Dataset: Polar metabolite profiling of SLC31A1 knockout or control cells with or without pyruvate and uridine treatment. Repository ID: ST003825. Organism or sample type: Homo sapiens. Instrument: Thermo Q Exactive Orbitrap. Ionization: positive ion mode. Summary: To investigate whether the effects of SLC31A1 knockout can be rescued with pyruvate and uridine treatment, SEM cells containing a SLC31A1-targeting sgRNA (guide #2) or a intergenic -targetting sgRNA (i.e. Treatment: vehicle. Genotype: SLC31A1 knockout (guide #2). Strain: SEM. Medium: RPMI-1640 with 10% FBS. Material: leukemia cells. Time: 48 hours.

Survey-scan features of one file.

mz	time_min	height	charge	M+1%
340.112	5.36	1.6e5	-	-
173.128	5.36	1.4e5	-	-
230.066	5.36	1.1e5	-	-
216.098	5.36	8.2e4	-	-
157.043	5.36	6.8e4	-	-
386.118	5.36	6.5e4	-	-
145.061	5.36	5.8e4	-	-
134.081	5.36	5.8e4	-	-
241.082	5.36	5.6e4	-	-
240.142	5.36	4.6e4	-	-
103.039	5.36	4.6e4	-	-
308.097	5.36	3.7e4	-	-
403.097	5.36	3.6e4	-	-
120.068	5.36	3.1e4	-	-
206.102	5.38	2.6e5	-	-
215.055	5.38	1.8e5	-	-
366.074	5.38	1.7e5	1	25
209.092	5.38	1.3e5	-	-
180.145	5.38	1.0e5	-	-
188.055	5.38	9.9e4	-	-
328.101	5.38	5.6e4	-	-
384.084	5.38	5.3e4	-	-
136.022	5.38	5.0e4	-	-
156.085	5.38	4.2e4	-	-
193.159	5.38	4.1e4	-	-
139.075	5.38	4.1e4	-	-
157.133	5.38	3.4e4	-	-
362.126	5.38	3.3e4	-	-
138.116	5.41	3.5e5	-	-
163.071	5.41	2.9e5	-	-
315.118	5.41	2.7e5	1	17
164.055	5.41	1.7e5	-	-
174.057	5.41	1.3e5	-	-
129.066	5.41	1.2e5	-	-
285.107	5.41	9.2e4	-	-
323.086	5.41	9.1e4	-	-
133.099	5.41	6.8e4	-	-
317.097	5.41	6.6e4	-	-
274.092	5.41	6.3e4	-	-
385.087	5.41	5.7e4	-	-
261.060	5.41	5.3e4	-	-
213.123	5.41	4.8e4	-	-
157.097	5.41	4.7e4	-	-
629.991	5.41	4.6e4	-	-
227.066	5.41	4.5e4	-	-
351.081	5.41	4.3e4	-	-
136.076	5.41	3.9e4	-	-
332.097	5.41	3.8e4	-	-
208.154	5.41	3.7e4	-	-
134.109	5.41	3.5e4	-	-
256.092	5.43	1.7e5	-	-
316.101	5.43	1.3e5	-	-
560.043	5.43	1.1e5	-	-
314.134	5.43	8.3e4	-	-
477.949	5.43	8.1e4	-	-
200.055	5.43	7.8e4	-	-
466.906	5.43	7.1e4	-	-
680.473	5.43	7.0e4	-	-
567.060	5.43	5.7e4	-	-
451.935	5.43	4.9e4	-	-
140.034	5.43	4.6e4	-	-
375.091	5.43	4.5e4	-	-
402.095	5.43	4.1e4	-	-
441.160	5.43	3.6e4	-	-
460.073	5.43	3.6e4	-	-
188.128	5.43	3.2e4	-	-
333.128	5.43	3.2e4	-	-
243.050	5.43	3.1e4	-	-
156.065	5.45	1.5e5	-	-
154.097	5.45	9.9e4	-	-
940.001	5.45	5.5e4	-	-
290.269	5.45	4.8e4	-	-
150.074	5.45	4.1e4	-	-
284.123	5.45	3.9e4	-	-
170.045	5.45	3.8e4	-	-
441.058	5.45	3.7e4	-	-
264.107	5.45	3.4e4	-	-
86.060	5.48	3.7e5	-	-
158.045	5.48	1.9e5	-	-
286.091	5.48	1.5e5	-	-
205.118	5.48	8.8e4	-	-
182.067	5.48	7.8e4	-	-
157.049	5.48	6.1e4	-	-
197.044	5.48	5.4e4	-	-
198.076	5.48	4.4e4	-	-
361.123	5.50	2.2e5	-	-
142.050	5.50	1.7e5	-	-
190.082	5.50	8.7e4	-	-
278.113	5.50	5.6e4	-	-
285.094	5.50	5.3e4	-	-
135.055	5.50	4.4e4	-	-
369.091	5.50	4.4e4	-	-
266.088	5.50	4.2e4	-	-
273.108	5.50	4.2e4	-	-
227.212	5.50	4.0e4	-	-
167.034	5.50	3.8e4	-	-
270.103	5.50	3.7e4	-	-
303.118	5.50	3.6e4	-	-
112.050	5.53	7.2e4	-	-
175.107	5.53	6.1e4	-	-
277.091	5.53	5.1e4	-	-
110.060	5.53	4.0e4	-	-
158.117	5.55	3.8e5	1	9
130.061	5.55	1.5e5	-	-
286.139	5.55	1.1e5	-	-
284.041	5.55	1.1e5	-	-
289.072	5.55	6.9e4	-	-
329.086	5.55	4.9e4	-	-
136.039	5.55	4.5e4	-	-
338.097	5.55	3.9e4	-	-
246.097	5.55	3.6e4	-	-
317.085	5.55	3.3e4	-	-
459.069	5.58	1.9e5	-	-
347.096	5.58	8.9e4	-	-
296.096	5.58	8.7e4	-	-
185.044	5.58	5.7e4	-	-
254.012	5.58	5.6e4	-	-
198.185	5.58	4.9e4	-	-
187.096	5.58	4.7e4	-	-
198.149	5.58	4.3e4	-	-
227.055	5.58	4.2e4	-	-
250.988	5.58	3.9e4	-	-
201.051	5.58	3.9e4	-	-
305.133	5.58	3.7e4	-	-
368.107	5.58	3.7e4	-	-
228.232	5.58	3.6e4	-	-
292.113	5.60	8.0e4	-	-
90.091	5.60	4.4e4	-	-
128.034	5.60	4.2e4	-	-
198.055	5.60	3.9e4	-	-
269.077	5.60	3.8e4	-	-
362.079	5.63	1.2e5	-	-
106.086	5.63	1.0e5	-	-
679.003	5.63	6.7e4	-	-
164.067	5.63	5.8e4	-	-
155.034	5.63	4.5e4	-	-
196.080	5.63	4.0e4	-	-
245.194	5.63	3.3e4	-	-
262.092	5.65	3.6e5	1	14
173.056	5.65	3.4e5	-	-
217.118	5.65	1.4e5	-	-
187.071	5.65	1.1e5	-	-
221.092	5.65	6.9e4	-	-
288.107	5.65	6.1e4	-	-
118.120	5.65	5.8e4	-	-
367.003	5.65	3.9e4	-	-
128.143	5.65	3.8e4	-	-
285.034	5.65	3.8e4	-	-
275.124	5.65	3.2e4	-	-
131.081	5.68	3.1e5	1	10
162.076	5.68	2.0e5	-	-
130.086	5.68	1.1e5	-	-
259.092	5.68	9.9e4	-	-
390.119	5.68	9.0e4	-	-
127.073	5.68	8.5e4	-	-
318.117	5.68	7.0e4	-	-
305.102	5.68	5.6e4	-	-
243.097	5.68	5.0e4	-	-
294.054	5.68	3.8e4	-	-
90.547	5.68	3.8e4	-	-
228.098	5.68	3.4e4	-	-
306.098	5.70	2.1e5	-	-
359.107	5.70	1.6e5	-	-
300.064	5.70	1.1e5	-	-
312.119	5.70	1.0e5	-	-
139.114	5.70	6.8e4	-	-
154.074	5.70	5.5e4	-	-
138.122	5.70	5.2e4	-	-
209.201	5.70	5.1e4	-	-
295.210	5.70	4.4e4	-	-
365.089	5.70	3.9e4	-	-
200.165	5.70	3.5e4	-	-
289.091	5.73	1.7e5	-	-
196.108	5.73	8.5e4	-	-
205.090	5.73	7.0e4	-	-
203.175	5.73	4.4e4	-	-
139.075	5.73	4.0e4	-	-
185.111	5.73	3.8e4	-	-
176.139	5.75	2.6e5	-	-
127.039	5.75	1.4e5	-	-
206.066	5.75	1.2e5	-	-
120.061	5.75	7.2e4	-	-
166.050	5.75	5.8e4	-	-
205.082	5.75	5.6e4	-	-
185.083	5.75	4.9e4	-	-
91.107	5.75	4.4e4	-	-
304.149	5.75	4.2e4	-	-
150.027	5.75	3.2e4	-	-
89.997	5.77	1.4e5	-	-
319.065	5.77	1.2e5	-	-
160.097	5.77	4.4e4	-	-
163.075	5.77	4.3e4	-	-
90.108	5.77	4.1e4	-	-
117.085	5.77	3.8e4	-	-
188.128	5.77	3.7e4	-	-
118.091	5.80	1.4e5	-	-
113.071	5.80	1.2e5	-	-
186.089	5.80	6.4e4	-	-
90.547	5.80	3.9e4	-	-
224.076	5.80	3.6e4	-	-
197.092	5.82	1.2e5	-	-
275.069	5.82	1.2e5	-	-
352.320	5.82	5.6e4	-	-
288.089	5.82	4.5e4	-	-
198.055	5.82	4.3e4	-	-
393.289	5.82	4.2e4	-	-
169.973	5.82	3.7e4	-	-
118.122	5.82	3.5e4	-	-
210.061	5.85	6.1e4	-	-
118.080	5.85	5.3e4	-	-
132.142	5.85	4.4e4	-	-
303.118	5.85	3.8e4	-	-
130.159	5.87	4.0e5	1	11
433.329	5.87	6.4e4	-	-
152.071	5.87	4.6e4	-	-
240.050	5.87	4.4e4	-	-
326.253	5.87	2.9e4	-	-
90.055	5.90	3.9e5	-	-
225.087	5.90	2.0e5	-	-
253.082	5.90	1.6e5	-	-
232.154	5.90	1.1e5	-	-
413.993	5.90	9.8e4	-	-
113.023	5.90	5.6e4	-	-
181.097	5.90	3.9e4	-	-
317.097	5.90	3.7e4	-	-
162.055	5.90	3.6e4	-	-
193.133	5.92	4.3e4	-	-
134.118	5.95	1.1e5	-	-
192.138	5.95	3.2e4	-	-
102.051	5.97	1.4e5	-	-
160.060	6.00	1.5e5	-	-
190.071	6.00	1.2e5	-	-
912.004	6.00	8.9e4	-	-
159.092	6.00	6.9e4	-	-
436.931	6.00	4.2e4	-	-
235.081	6.00	3.4e4	-	-
150.027	6.00	3.2e4	-	-
102.058	6.02	1.4e5	-	-
120.061	6.02	1.1e5	-	-
320.077	6.02	1.0e5	-	-
338.088	6.02	7.2e4	-	-
172.116	6.02	5.2e4	-	-
182.092	6.02	4.5e4	-	-
170.060	6.02	3.4e4	-	-
72.044	6.04	4.1e5	-	-
272.135	6.04	1.4e5	-	-
270.120	6.04	9.4e4	-	-
197.056	6.04	5.2e4	-	-
452.320	6.04	4.6e4	-	-
182.190	6.04	4.3e4	-	-
90.547	6.04	4.2e4	-	-
74.060	6.07	2.2e5	-	-
104.053	6.07	1.6e5	-	-
102.051	6.07	1.5e5	-	-
120.070	6.07	1.3e5	-	-
466.906	6.07	9.5e4	-	-
120.030	6.07	6.6e4	-	-
247.109	6.07	6.4e4	-	-
144.081	6.07	5.6e4	-	-
115.050	6.07	5.5e4	-	-
313.143	6.07	5.5e4	-	-
198.043	6.07	4.9e4	-	-
154.044	6.07	4.3e4	-	-
99.055	6.07	4.2e4	-	-
142.074	6.07	4.1e4	-	-
273.108	6.07	4.0e4	-	-
125.071	6.09	4.0e5	-	-
140.044	6.09	1.3e5	-	-
120.061	6.09	1.3e5	-	-
146.060	6.09	1.3e5	-	-
102.027	6.09	8.7e4	-	-
194.085	6.09	7.4e4	-	-
155.075	6.09	6.5e4	-	-
204.100	6.09	6.4e4	-	-
846.896	6.09	5.7e4	-	-
178.050	6.09	5.6e4	-	-
272.088	6.09	4.0e4	-	-
722.505	6.09	3.8e4	-	-
302.243	6.09	3.7e4	-	-
310.111	6.09	3.7e4	-	-
337.104	6.09	3.4e4	-	-
158.068	6.12	3.6e5	-	-
450.932	6.12	3.4e5	1	20
576.002	6.12	1.3e5	1	24
120.069	6.12	1.2e5	-	-
250.109	6.12	1.0e5	-	-
477.949	6.12	9.5e4	-	-
121.063	6.12	8.2e4	-	-
268.104	6.12	7.3e4	-	-
200.103	6.12	7.3e4	-	-
229.099	6.12	7.0e4	-	-
410.939	6.12	6.4e4	-	-
274.274	6.12	5.6e4	-	-
295.210	6.12	4.4e4	-	-
179.064	6.12	4.3e4	-	-
132.081	6.12	4.2e4	-	-
180.032	6.12	4.0e4	-	-
439.062	6.12	3.6e4	-	-
336.128	6.12	3.5e4	-	-
155.069	6.14	3.4e5	-	-
100.112	6.14	3.4e5	-	-
109.063	6.14	2.5e5	-	-
122.070	6.14	1.4e5	-	-
161.092	6.14	1.2e5	-	-
137.045	6.14	1.2e5	-	-
205.107	6.14	8.6e4	-	-
103.052	6.14	8.0e4	-	-
448.976	6.14	7.3e4	-	-
841.940	6.14	6.2e4	-	-
114.066	6.14	5.6e4	-	-
120.072	6.14	5.3e4	-	-
118.065	6.14	4.9e4	-	-
90.547	6.14	4.8e4	-	-
185.165	6.14	4.7e4	-	-
371.314	6.14	3.3e4	-	-
144.085	6.17	9.8e4	-	-
215.074	6.17	8.0e4	-	-
294.226	6.17	3.8e4	-	-
786.593	6.17	3.6e4	-	-
186.089	6.17	3.5e4	-	-
203.175	6.17	3.4e4	-	-
306.081	6.17	3.2e4	-	-
115.123	6.17	3.2e4	-	-
157.071	6.19	6.4e4	-	-
158.076	6.19	3.6e4	-	-
162.055	6.19	3.4e4	-	-
185.045	6.22	4.9e4	-	-
136.039	6.22	3.6e4	-	-
172.108	6.24	5.8e4	-	-
312.118	6.24	5.5e4	-	-
142.097	6.24	4.0e4	-	-
240.142	6.24	3.8e4	-	-
237.169	6.24	3.7e4	-	-
289.072	6.24	3.5e4	-	-
193.061	6.24	3.3e4	-	-
237.196	6.24	3.3e4	-	-
102.028	6.27	5.5e4	-	-
197.044	6.27	4.8e4	-	-
150.027	6.27	3.4e4	-	-
369.091	6.27	3.2e4	-	-
169.097	6.27	2.9e4	-	-
127.087	6.29	3.3e4	-	-
157.170	6.29	3.0e4	-	-
182.067	6.31	1.4e5	-	-
311.179	6.31	4.0e4	-	-
373.279	6.34	9.0e4	-	-
413.993	6.34	8.1e4	-	-
166.050	6.34	3.2e4	-	-
869.937	6.39	7.6e4	-	-
170.117	6.39	5.3e4	-	-
367.004	6.39	3.7e4	-	-
156.069	6.39	3.2e4	-	-
221.121	6.41	5.1e4	-	-
163.133	6.41	4.4e4	-	-
197.056	6.41	3.1e4	-	-
168.011	6.44	1.6e5	-	-
364.988	6.44	1.1e5	-	-
89.997	6.46	1.1e5	-	-
162.112	6.46	9.1e4	-	-
147.076	6.46	8.2e4	-	-
118.123	6.46	4.2e4	-	-
201.051	6.46	3.1e4	-	-
90.108	6.46	2.9e4	-	-
178.123	6.49	2.0e5	1	18
188.128	6.49	1.2e5	-	-
152.057	6.49	1.2e5	-	-
146.045	6.49	1.0e5	-	-
345.086	6.49	5.8e4	-	-
413.993	6.51	6.9e4	-	-
90.547	6.51	4.4e4	-	-
398.975	6.51	4.2e4	-	-
236.149	6.51	3.5e4	-	-
870.939	6.51	3.1e4	-	-
351.009	6.54	2.0e5	-	-
90.091	6.54	1.8e5	-	-
124.021	6.54	3.2e4	-	-
247.128	6.56	9.7e4	-	-
215.139	6.56	3.4e4	-	-
175.110	6.59	3.9e4	-	-
182.045	6.61	6.9e4	-	-
173.165	6.61	3.9e4	-	-
352.013	6.61	3.2e4	-	-
150.076	6.64	8.4e4	-	-
460.976	6.64	4.7e4	-	-
818.925	6.64	4.6e4	-	-
214.180	6.64	4.6e4	-	-
516.979	6.64	4.6e4	-	-
218.066	6.64	3.6e4	-	-
169.097	6.64	3.5e4	-	-
212.118	6.66	9.9e4	-	-
601.999	6.66	7.1e4	-	-
502.004	6.66	4.1e4	-	-
161.165	6.69	2.1e5	-	-
148.097	6.69	1.2e5	-	-
561.071	6.69	5.0e4	-	-
549.013	6.69	3.4e4	-	-
120.062	6.71	1.7e5	-	-
459.974	6.71	1.2e5	-	-
208.154	6.71	4.0e4	-	-
524.023	6.71	4.0e4	-	-
